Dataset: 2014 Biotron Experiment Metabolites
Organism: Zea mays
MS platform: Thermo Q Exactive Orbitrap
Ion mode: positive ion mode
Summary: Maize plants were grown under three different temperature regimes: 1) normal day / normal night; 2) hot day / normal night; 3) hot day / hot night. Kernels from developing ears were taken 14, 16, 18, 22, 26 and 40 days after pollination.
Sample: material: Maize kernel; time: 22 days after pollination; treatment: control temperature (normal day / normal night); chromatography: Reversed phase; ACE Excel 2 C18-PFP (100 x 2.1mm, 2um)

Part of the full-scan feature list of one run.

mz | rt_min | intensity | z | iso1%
130.0656 | 11.56 | 9.1e4 | - | -
82.0228 | 11.57 | 2.4e5 | - | -
190.0866 | 11.57 | 1.9e5 | 1 | 12
90.5076 | 11.58 | 1.2e5 | - | -
82.0229 | 11.59 | 2.8e5 | - | -
70.0133 | 11.59 | 1.6e5 | - | -
336.2511 | 11.59 | 9.2e4 | - | -
301.0755 | 11.61 | 1.8e5 | 1 | 23
89.5074 | 11.61 | 6.9e5 | - | -
279.0940 | 11.61 | 4.1e5 | 1 | 20
102.0235 | 11.62 | 2.0e5 | - | -
177.1644 | 11.62 | 1.2e5 | - | -
102.0072 | 11.63 | 2.0e5 | - | -
195.1388 | 11.64 | 9.9e4 | - | -
245.1752 | 11.64 | 7.9e4 | - | -
343.2963 | 11.66 | 2.7e5 | 1 | 21
365.2779 | 11.66 | 1.9e5 | - | -
132.0356 | 11.66 | 8.0e4 | - | -
269.2116 | 11.66 | 1.1e5 | - | -
83.5177 | 11.67 | 1.1e5 | - | -
83.0814 | 11.67 | 8.2e4 | - | -
82.0229 | 11.69 | 2.3e5 | - | -
338.2676 | 11.69 | 2.0e5 | 1 | 22
176.1396 | 11.69 | 1.1e5 | - | -
83.5177 | 11.69 | 8.9e4 | - | -
223.1334 | 11.70 | 2.5e5 | - | -
316.2852 | 11.70 | 1.0e5 | 1 | 21
192.5838 | 11.71 | 7.8e4 | - | -
205.1227 | 11.71 | 4.2e5 | - | -
262.1785 | 11.71 | 2.8e5 | 1 | 17
172.0704 | 11.71 | 2.4e5 | - | -
240.1961 | 11.71 | 1.7e5 | - | -
90.5075 | 11.71 | 1.3e5 | - | -
110.5225 | 11.72 | 6.8e5 | - | -
127.1122 | 11.72 | 4.2e5 | - | -
109.1019 | 11.73 | 2.9e5 | 1 | 9
177.0913 | 11.73 | 9.2e4 | - | -
83.5175 | 11.74 | 9.4e4 | - | -
123.5466 | 11.74 | 7.9e4 | - | -
110.5225 | 11.74 | 6.0e5 | - | -
137.1329 | 11.75 | 9.8e4 | - | -
89.5073 | 11.76 | 5.7e5 | - | -
353.2305 | 11.78 | 3.8e5 | - | -
557.1666 | 11.78 | 2.6e5 | 1 | 32
451.1085 | 11.78 | 1.2e5 | 2 | 39
226.1277 | 11.78 | 9.9e4 | - | -
123.5509 | 11.78 | 9.2e4 | - | -
331.2486 | 11.78 | 6.0e5 | 1 | 20
885.2430 | 11.78 | 1.0e5 | 1 | 49
205.6146 | 11.79 | 1.7e5 | 2 | 23
295.2269 | 11.79 | 1.2e5 | - | -
313.2374 | 11.79 | 1.2e5 | 1 | 25
110.5225 | 11.80 | 6.2e5 | - | -
132.0355 | 11.80 | 9.8e4 | - | -
90.5075 | 11.81 | 1.2e5 | - | -
269.2115 | 11.81 | 8.3e4 | - | -
89.5074 | 11.81 | 5.7e5 | - | -
307.1886 | 11.83 | 1.0e5 | - | -
321.2042 | 11.83 | 1.0e5 | - | -
659.4157 | 11.84 | 1.7e5 | 1 | 41
102.0317 | 11.85 | 3.2e5 | - | -
82.0229 | 11.87 | 2.2e5 | - | -
102.0233 | 11.87 | 1.9e5 | - | -
132.0356 | 11.87 | 8.3e4 | - | -
140.0109 | 11.88 | 3.2e5 | - | -
305.2091 | 11.91 | 1.1e5 | - | -
102.0554 | 11.91 | 8.5e4 | - | -
102.0128 | 11.91 | 8.4e4 | - | -
309.1309 | 11.93 | 1.4e5 | 1 | 20
102.0077 | 11.94 | 1.8e5 | - | -
132.0356 | 11.95 | 9.2e4 | - | -
102.0615 | 11.96 | 1.7e5 | - | -
83.5177 | 11.96 | 9.0e4 | - | -
350.2307 | 11.98 | 1.8e5 | 1 | 21
520.3408 | 11.98 | 1.5e5 | - | -
274.2745 | 11.98 | 2.1e5 | - | -
70.0133 | 12.00 | 1.3e5 | - | -
89.5073 | 12.00 | 5.0e5 | - | -
269.2116 | 12.00 | 1.2e5 | - | -
110.5225 | 12.01 | 5.5e5 | - | -
214.0899 | 12.01 | 7.8e4 | - | -
188.0619 | 12.01 | 9.5e4 | 2 | 27
113.0603 | 12.02 | 8.2e4 | - | -
90.5075 | 12.02 | 1.1e5 | - | -
102.0620 | 12.03 | 1.7e5 | - | -
89.5073 | 12.04 | 5.3e5 | - | -
265.1049 | 12.04 | 1.3e5 | 1 | 15
171.1025 | 12.04 | 8.3e4 | - | -
110.5225 | 12.05 | 5.4e5 | - | -
230.2480 | 12.05 | 1.1e5 | - | -
132.0355 | 12.09 | 8.2e4 | - | -
83.0607 | 12.09 | 2.2e5 | - | -
102.0234 | 12.09 | 1.9e5 | - | -
102.0073 | 12.09 | 1.6e5 | - | -
218.6464 | 12.09 | 9.9e4 | 2 | 34
83.0411 | 12.09 | 7.9e4 | - | -
110.5225 | 12.10 | 5.4e5 | - | -
316.2845 | 12.10 | 4.3e5 | 1 | 23
298.2743 | 12.10 | 1.5e5 | 1 | 17
90.5075 | 12.10 | 1.1e5 | - | -
73.5325 | 12.10 | 9.9e4 | - | -
338.2674 | 12.10 | 8.5e5 | 1 | 21
83.0811 | 12.12 | 7.9e4 | - | -
451.1726 | 12.13 | 9.0e4 | - | -
409.1621 | 12.16 | 7.8e4 | 1 | 31
110.5225 | 12.17 | 5.2e5 | - | -
102.0625 | 12.17 | 1.5e5 | - | -
102.0458 | 12.17 | 1.6e5 | - | -
102.0072 | 12.18 | 1.6e5 | - | -
172.1700 | 12.18 | 1.6e5 | - | -
83.0410 | 12.18 | 8.2e4 | - | -
295.2268 | 12.19 | 1.8e5 | 1 | 23
335.2196 | 12.21 | 9.5e4 | - | -
110.5224 | 12.22 | 5.0e5 | - | -
83.0413 | 12.22 | 8.0e4 | - | -
89.5073 | 12.22 | 4.7e5 | - | -
277.1801 | 12.22 | 4.0e5 | 1 | 19
262.1442 | 12.22 | 1.8e5 | 1 | 16
113.0364 | 12.23 | 1.1e5 | - | -
209.1540 | 12.24 | 9.6e4 | - | -
90.5075 | 12.25 | 9.8e4 | - | -
339.2700 | 12.25 | 9.6e4 | - | -
90.5074 | 12.27 | 1.1e5 | - | -
269.2113 | 12.27 | 1.7e5 | - | -
311.1860 | 12.29 | 6.6e5 | 1 | 17
276.1935 | 12.29 | 1.8e5 | 1 | 18
216.0967 | 12.29 | 1.3e5 | 2 | 31
70.0132 | 12.29 | 1.2e5 | - | -
83.0815 | 12.29 | 8.0e4 | - | -
110.5224 | 12.30 | 5.0e5 | - | -
333.1677 | 12.30 | 1.3e5 | - | -
254.2118 | 12.30 | 1.3e5 | - | -
110.5225 | 12.33 | 5.1e5 | - | -
337.2355 | 12.33 | 1.9e5 | 1 | 19
82.0228 | 12.33 | 1.6e5 | - | -
102.0618 | 12.35 | 1.4e5 | - | -
89.5073 | 12.35 | 4.1e5 | - | -
90.5074 | 12.35 | 1.0e5 | - | -
285.2042 | 12.35 | 9.4e4 | - | -
94.5473 | 12.36 | 1.1e5 | - | -
102.0074 | 12.37 | 1.3e5 | - | -
336.2508 | 12.37 | 2.2e5 | 1 | 23
82.0227 | 12.38 | 1.5e5 | - | -
132.0355 | 12.38 | 8.6e4 | - | -
316.2847 | 12.39 | 4.9e5 | 1 | 24
358.1647 | 12.39 | 1.6e5 | 2 | 36
699.3559 | 12.39 | 1.3e5 | 1 | 36
353.2683 | 12.40 | 2.7e5 | 1 | 21
82.0228 | 12.40 | 1.5e5 | - | -
89.5073 | 12.42 | 4.0e5 | - | -
206.0966 | 12.42 | 1.7e5 | - | -
619.2877 | 12.42 | 1.5e5 | 1 | 33
318.1290 | 12.42 | 1.3e5 | 2 | 29
337.2737 | 12.43 | 2.9e5 | 1 | 25
597.3044 | 12.43 | 1.8e5 | 1 | 29
89.5073 | 12.45 | 4.4e5 | - | -
90.5074 | 12.46 | 1.0e5 | - | -
171.1381 | 12.47 | 1.4e5 | - | -
110.5224 | 12.48 | 4.6e5 | - | -
437.1941 | 12.49 | 4.0e5 | 1 | 25
82.0228 | 12.49 | 1.5e5 | - | -
415.2119 | 12.49 | 1.2e5 | 1 | 25
473.2657 | 12.49 | 7.9e4 | - | -
111.1175 | 12.49 | 2.9e5 | - | -
189.6071 | 12.50 | 2.3e5 | 2 | 25
199.1695 | 12.50 | 1.9e5 | 1 | 10
170.1544 | 12.50 | 1.0e5 | - | -
217.1803 | 12.50 | 8.1e4 | - | -
129.1279 | 12.51 | 1.0e6 | 1 | 8
226.9516 | 12.51 | 2.1e5 | - | -
269.2113 | 12.51 | 1.6e5 | 1 | 20
297.2424 | 12.51 | 1.0e5 | - | -
89.5073 | 12.52 | 3.8e5 | - | -
83.0529 | 12.52 | 7.7e4 | - | -
149.0235 | 12.53 | 8.2e4 | - | -
110.5224 | 12.54 | 4.7e5 | - | -
177.0549 | 12.54 | 4.3e5 | 1 | 10
223.0969 | 12.54 | 3.8e5 | 1 | 14
102.0552 | 12.54 | 9.4e4 | - | -
314.2691 | 12.55 | 8.2e4 | - | -
354.2856 | 12.57 | 1.2e6 | 1 | 18
103.0759 | 12.57 | 1.0e5 | - | -
359.2409 | 12.57 | 6.1e5 | 1 | 17
336.2508 | 12.57 | 2.3e5 | 1 | 21
163.1330 | 12.57 | 1.1e5 | - | -
102.0457 | 12.57 | 1.1e5 | - | -
358.1648 | 12.57 | 8.8e4 | 2 | 34
353.2685 | 12.58 | 1.9e5 | - | -
699.3561 | 12.58 | 9.7e4 | 1 | 35
244.2639 | 12.59 | 1.8e5 | 1 | 17
110.5224 | 12.60 | 4.7e5 | - | -
191.1435 | 12.60 | 9.0e4 | - | -
288.2533 | 12.62 | 3.4e5 | - | -
310.2355 | 12.62 | 1.2e5 | - | -
143.0608 | 12.62 | 7.7e4 | - | -
83.0812 | 12.64 | 1.0e5 | - | -
376.2592 | 12.64 | 9.5e4 | - | -
398.2417 | 12.64 | 1.8e5 | 1 | 23
393.2866 | 12.64 | 1.2e5 | - | -
83.0529 | 12.66 | 9.5e4 | - | -
